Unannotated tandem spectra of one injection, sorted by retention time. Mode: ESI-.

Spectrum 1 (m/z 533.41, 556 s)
Product m/z | Abundance
473.39 | 100
474.39 | 31
533.36 | 10
126.91 | 9
475.38 | 7

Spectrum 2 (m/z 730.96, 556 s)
Product m/z | Abundance
126.91 | 100
255.23 | 20
256.23 | 4
255.22 | 4
172.91 | 3
473.39 | 2

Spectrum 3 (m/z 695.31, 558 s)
Product m/z | Abundance
695.31 | 100
126.91 | 83
174.84 | 29

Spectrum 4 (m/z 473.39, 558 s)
Product m/z | Abundance
473.38 | 100
126.90 | 11

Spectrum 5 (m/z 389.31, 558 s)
Product m/z | Abundance
329.29 | 100

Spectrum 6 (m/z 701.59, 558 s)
Product m/z | Abundance
641.57 | 100
642.58 | 46
126.90 | 20
643.57 | 14
312.29 | 12
655.43 | 5
313.29 | 4
656.43 | 4
242.79 | 4

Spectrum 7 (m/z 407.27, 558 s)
Product m/z | Abundance
389.25 | 100
390.26 | 37
407.27 | 34
152.97 | 11

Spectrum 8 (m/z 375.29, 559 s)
Product m/z | Abundance
281.25 | 100

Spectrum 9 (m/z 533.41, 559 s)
Product m/z | Abundance
473.39 | 100
474.39 | 42
126.90 | 21
475.38 | 9
312.29 | 5
533.35 | 5
219.09 | 4
277.18 | 3

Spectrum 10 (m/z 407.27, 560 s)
Product m/z | Abundance
389.25 | 100
407.27 | 71
390.26 | 28
391.26 | 21

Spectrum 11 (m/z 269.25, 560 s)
Product m/z | Abundance
269.25 | 100

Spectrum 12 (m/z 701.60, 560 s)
Product m/z | Abundance
641.57 | 100
642.57 | 54
126.91 | 25
643.58 | 14
312.29 | 11
644.58 | 5
655.43 | 4
642.43 | 4
701.40 | 4
656.42 | 3

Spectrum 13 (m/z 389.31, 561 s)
Product m/z | Abundance
330.29 | 100

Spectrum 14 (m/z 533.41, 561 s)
Product m/z | Abundance
473.38 | 100
474.39 | 44
126.90 | 22
533.36 | 8
475.39 | 7
473.41 | 4

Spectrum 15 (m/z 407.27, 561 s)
Product m/z | Abundance
389.25 | 100
407.27 | 42
390.25 | 31
152.97 | 13
327.91 | 8

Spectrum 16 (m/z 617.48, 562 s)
Product m/z | Abundance
531.37 | 100
601.45 | 99
126.90 | 89
363.19 | 83
602.45 | 54
364.19 | 44
617.49 | 28
282.81 | 20

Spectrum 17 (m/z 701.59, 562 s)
Product m/z | Abundance
641.57 | 100
642.58 | 41
126.91 | 13
643.57 | 9
655.42 | 4
312.29 | 4
216.83 | 3
557.03 | 2

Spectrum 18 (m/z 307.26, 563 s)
Product m/z | Abundance
307.26 | 100

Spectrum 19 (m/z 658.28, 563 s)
Product m/z | Abundance
126.91 | 100
656.42 | 42
255.23 | 30
116.93 | 21

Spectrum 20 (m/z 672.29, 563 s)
Product m/z | Abundance
284.26 | 100
285.27 | 42
305.01 | 38
672.47 | 32
264.99 | 31
282.28 | 29
448.24 | 24

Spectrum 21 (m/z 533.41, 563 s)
Product m/z | Abundance
473.39 | 100
474.39 | 26
126.91 | 19
475.39 | 8
458.36 | 6
533.36 | 5
473.35 | 3

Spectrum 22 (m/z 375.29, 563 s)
Product m/z | Abundance
281.25 | 100

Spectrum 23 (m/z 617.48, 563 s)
Product m/z | Abundance
126.91 | 100
531.37 | 57
601.45 | 56
363.19 | 50
602.45 | 47
532.38 | 33
617.48 | 32
603.46 | 27
533.37 | 23
213.08 | 19

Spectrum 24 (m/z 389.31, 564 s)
Product m/z | Abundance
329.29 | 100

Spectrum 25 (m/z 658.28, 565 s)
Product m/z | Abundance
126.90 | 100
428.24 | 14

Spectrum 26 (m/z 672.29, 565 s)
Product m/z | Abundance
284.26 | 100
488.26 | 39
126.90 | 32
428.23 | 21
507.73 | 16
285.26 | 15
488.24 | 14
282.28 | 13
173.08 | 12
613.34 | 12

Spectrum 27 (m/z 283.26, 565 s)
Product m/z | Abundance
283.27 | 100
283.26 | 72
221.07 | 21

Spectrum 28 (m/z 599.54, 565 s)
Product m/z | Abundance
269.25 | 100
126.91 | 12
270.25 | 11
535.34 | 4
533.36 | 2
176.92 | 2

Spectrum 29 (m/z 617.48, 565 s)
Product m/z | Abundance
126.91 | 100
617.48 | 78
601.46 | 77
531.37 | 56
363.19 | 52
602.45 | 42
364.19 | 40
532.36 | 20

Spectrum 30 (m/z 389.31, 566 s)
Product m/z | Abundance
329.29 | 100
330.29 | 59

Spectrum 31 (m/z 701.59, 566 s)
Product m/z | Abundance
641.57 | 100
642.58 | 53
643.58 | 17
126.90 | 9
312.29 | 6
656.43 | 5
142.97 | 3

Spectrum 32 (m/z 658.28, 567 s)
Product m/z | Abundance
126.90 | 100
565.82 | 20
284.26 | 17
107.68 | 14

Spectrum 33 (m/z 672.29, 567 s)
Product m/z | Abundance
284.26 | 100
126.90 | 57
448.24 | 38
285.26 | 34
282.28 | 23
264.99 | 23
116.93 | 18
468.26 | 16
488.26 | 14
409.24 | 11

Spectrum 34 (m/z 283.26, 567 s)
Product m/z | Abundance
283.26 | 100
282.25 | 67

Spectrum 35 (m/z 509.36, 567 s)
Product m/z | Abundance
126.90 | 100
433.26 | 98
491.35 | 90

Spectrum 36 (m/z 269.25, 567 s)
Product m/z | Abundance
269.25 | 100
269.27 | 1

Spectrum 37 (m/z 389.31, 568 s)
Product m/z | Abundance
329.29 | 100

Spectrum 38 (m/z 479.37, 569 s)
Product m/z | Abundance
115.08 | 100
479.47 | 79

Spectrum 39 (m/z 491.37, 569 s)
Product m/z | Abundance
227.03 | 100

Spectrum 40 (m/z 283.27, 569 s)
Product m/z | Abundance
283.26 | 100
221.07 | 17

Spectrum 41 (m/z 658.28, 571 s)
Product m/z | Abundance
126.90 | 100
284.26 | 11
285.26 | 8
264.99 | 7
255.23 | 5

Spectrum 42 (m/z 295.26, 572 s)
Product m/z | Abundance
295.26 | 100
276.18 | 4

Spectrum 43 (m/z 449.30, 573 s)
Product m/z | Abundance
363.18 | 100
364.19 | 38
433.27 | 33
161.10 | 13
435.27 | 11

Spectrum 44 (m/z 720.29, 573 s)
Product m/z | Abundance
126.90 | 100
328.29 | 76
284.30 | 54
312.29 | 29
540.68 | 20

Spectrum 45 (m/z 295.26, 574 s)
Product m/z | Abundance
295.26 | 100
295.24 | 3

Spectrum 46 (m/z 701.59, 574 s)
Product m/z | Abundance
641.57 | 100
642.58 | 52
312.29 | 15
643.57 | 14
126.90 | 9
313.29 | 5
496.29 | 3
476.28 | 2
516.29 | 2
456.27 | 2
227.20 | 2

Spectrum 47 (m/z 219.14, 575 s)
Product m/z | Abundance
219.14 | 100

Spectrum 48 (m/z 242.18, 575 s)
Product m/z | Abundance
225.15 | 100
225.14 | 75
242.18 | 70

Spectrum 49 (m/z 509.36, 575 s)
Product m/z | Abundance
126.90 | 100
509.26 | 73
433.27 | 67

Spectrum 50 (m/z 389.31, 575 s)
Product m/z | Abundance
329.29 | 100

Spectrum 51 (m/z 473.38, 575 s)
Product m/z | Abundance
473.38 | 100
389.26 | 19
473.31 | 18

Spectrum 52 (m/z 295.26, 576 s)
Product m/z | Abundance
295.26 | 100

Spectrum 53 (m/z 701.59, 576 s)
Product m/z | Abundance
641.57 | 100
642.58 | 55
643.57 | 20
312.29 | 18
126.90 | 7
313.30 | 6
313.29 | 4
540.27 | 3
516.29 | 3
456.28 | 3
281.25 | 3
216.99 | 2
496.28 | 2
314.30 | 2

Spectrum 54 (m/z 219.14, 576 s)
Product m/z | Abundance
219.14 | 100

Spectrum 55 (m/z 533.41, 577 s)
Product m/z | Abundance
473.38 | 100
474.39 | 31
126.90 | 14
475.39 | 6
457.35 | 5
533.35 | 4
452.99 | 3
474.35 | 2
219.09 | 2

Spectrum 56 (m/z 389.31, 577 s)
Product m/z | Abundance
329.28 | 100

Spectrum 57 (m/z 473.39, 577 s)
Product m/z | Abundance
473.39 | 100
473.31 | 22
473.28 | 14
457.35 | 14

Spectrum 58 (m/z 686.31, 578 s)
Product m/z | Abundance
641.57 | 100
642.58 | 27
312.29 | 23
126.90 | 17
313.30 | 11
134.90 | 10
416.25 | 8
496.28 | 7

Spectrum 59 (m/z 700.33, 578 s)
Product m/z | Abundance
641.57 | 100
642.58 | 46
312.29 | 26
313.30 | 11
496.28 | 8
476.28 | 7
126.90 | 6
516.29 | 5
477.28 | 5
456.27 | 5
305.01 | 3
264.99 | 3
265.98 | 2
306.00 | 2

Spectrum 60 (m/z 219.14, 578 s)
Product m/z | Abundance
219.14 | 100

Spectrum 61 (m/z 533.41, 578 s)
Product m/z | Abundance
473.39 | 100
474.39 | 46
126.90 | 10
475.39 | 9
219.09 | 6
533.35 | 5
473.31 | 4
452.99 | 3

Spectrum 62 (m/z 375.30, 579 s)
Product m/z | Abundance
359.15 | 100

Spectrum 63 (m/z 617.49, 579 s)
Product m/z | Abundance
531.37 | 100
363.19 | 97
601.45 | 87
126.91 | 72
617.48 | 60
532.38 | 43
602.45 | 41
364.19 | 36
602.46 | 35
533.36 | 24
603.45 | 22

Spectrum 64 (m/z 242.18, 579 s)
Product m/z | Abundance
225.15 | 100
242.18 | 54
112.98 | 43
226.16 | 30
198.19 | 27
181.16 | 26

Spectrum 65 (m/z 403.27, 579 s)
Product m/z | Abundance
403.26 | 100
150.99 | 18

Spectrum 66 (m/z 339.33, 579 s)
Product m/z | Abundance
339.33 | 100
295.26 | 50

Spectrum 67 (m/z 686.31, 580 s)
Product m/z | Abundance
641.57 | 100
642.57 | 33
312.29 | 29
126.91 | 16
313.30 | 8
476.28 | 7
540.28 | 6

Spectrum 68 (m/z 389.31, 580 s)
Product m/z | Abundance
330.29 | 100
126.90 | 77
329.29 | 73
329.29 | 61

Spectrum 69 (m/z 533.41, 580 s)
Product m/z | Abundance
473.39 | 100
474.39 | 41
126.91 | 14
475.39 | 9
533.35 | 5
219.09 | 3
452.98 | 3
454.99 | 3

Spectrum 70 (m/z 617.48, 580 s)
Product m/z | Abundance
531.37 | 100
363.18 | 66
601.45 | 59
364.19 | 37
532.38 | 34
617.48 | 31
126.90 | 25
602.45 | 21
533.38 | 12

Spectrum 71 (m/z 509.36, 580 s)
Product m/z | Abundance
363.18 | 100
509.26 | 71

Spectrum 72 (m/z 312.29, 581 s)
Product m/z | Abundance
221.07 | 100

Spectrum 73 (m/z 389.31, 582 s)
Product m/z | Abundance
329.29 | 100
329.28 | 92
221.15 | 52

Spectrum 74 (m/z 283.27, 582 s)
Product m/z | Abundance
283.26 | 100
221.06 | 6

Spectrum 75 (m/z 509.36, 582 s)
Product m/z | Abundance
126.91 | 100

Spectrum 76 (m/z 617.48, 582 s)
Product m/z | Abundance
363.18 | 100
531.37 | 96
601.45 | 75
126.90 | 47
364.19 | 40
602.46 | 36
617.48 | 33
533.37 | 24
532.37 | 18
537.38 | 15

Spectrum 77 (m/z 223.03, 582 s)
Product m/z | Abundance
223.03 | 100

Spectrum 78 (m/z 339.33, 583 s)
Product m/z | Abundance
339.33 | 100
295.27 | 47
281.25 | 15

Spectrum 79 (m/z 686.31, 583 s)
Product m/z | Abundance
641.57 | 100
312.29 | 32
642.58 | 32
126.90 | 20
313.30 | 11
496.28 | 8
123.03 | 7

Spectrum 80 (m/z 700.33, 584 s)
Product m/z | Abundance
641.57 | 100
312.29 | 61
642.58 | 25
313.29 | 11
516.29 | 8
496.28 | 7
456.27 | 7
476.28 | 6
305.00 | 3
264.99 | 3
477.28 | 3
497.28 | 3
436.27 | 2
325.01 | 2

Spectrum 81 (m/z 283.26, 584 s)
Product m/z | Abundance
283.26 | 100
146.85 | 6

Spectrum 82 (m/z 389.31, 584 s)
Product m/z | Abundance
329.29 | 100
331.29 | 45

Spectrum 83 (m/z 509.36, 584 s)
Product m/z | Abundance
509.26 | 100
126.90 | 68

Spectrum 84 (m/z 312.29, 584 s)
Product m/z | Abundance
126.91 | 100

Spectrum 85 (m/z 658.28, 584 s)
Product m/z | Abundance
126.90 | 100
312.29 | 33
466.28 | 27
488.26 | 22
284.25 | 17
116.93 | 17
284.28 | 16
512.24 | 15

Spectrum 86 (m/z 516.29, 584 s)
Product m/z | Abundance
126.91 | 100

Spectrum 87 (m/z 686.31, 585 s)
Product m/z | Abundance
641.57 | 100
642.57 | 32
312.29 | 31
126.90 | 27
134.89 | 17
516.29 | 14
264.99 | 12

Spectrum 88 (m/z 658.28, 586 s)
Product m/z | Abundance
126.91 | 100
312.29 | 46
284.25 | 26
300.99 | 20

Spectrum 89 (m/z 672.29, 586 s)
Product m/z | Abundance
284.26 | 100
488.26 | 21
468.25 | 17
448.25 | 14
285.27 | 14
126.91 | 13
428.24 | 9
408.23 | 6
451.44 | 6
429.24 | 5
116.93 | 5
512.23 | 5
612.34 | 4
130.99 | 4

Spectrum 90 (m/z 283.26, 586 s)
Product m/z | Abundance
283.27 | 100
282.25 | 10

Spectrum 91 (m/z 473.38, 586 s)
Product m/z | Abundance
473.39 | 100
219.09 | 25
473.28 | 18
473.30 | 14

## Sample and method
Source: Asparagopsis taxiformis
Acquired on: Bruker timsTOF
Preparation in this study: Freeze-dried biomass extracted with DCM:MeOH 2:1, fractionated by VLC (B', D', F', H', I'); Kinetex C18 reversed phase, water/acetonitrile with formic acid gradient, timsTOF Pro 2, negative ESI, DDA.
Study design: Seasonal survey of the red alga Asparagopsis taxiformis at Mediterranean sites, linking metabolite profiles to season and seawater temperature. Extracts of gametophytes were separated into crude and vacuum liquid chromatography fractions and profiled by LC-MS/MS.
This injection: sampling year: 2022; time: Summer; material: gametophyte thalli
Project: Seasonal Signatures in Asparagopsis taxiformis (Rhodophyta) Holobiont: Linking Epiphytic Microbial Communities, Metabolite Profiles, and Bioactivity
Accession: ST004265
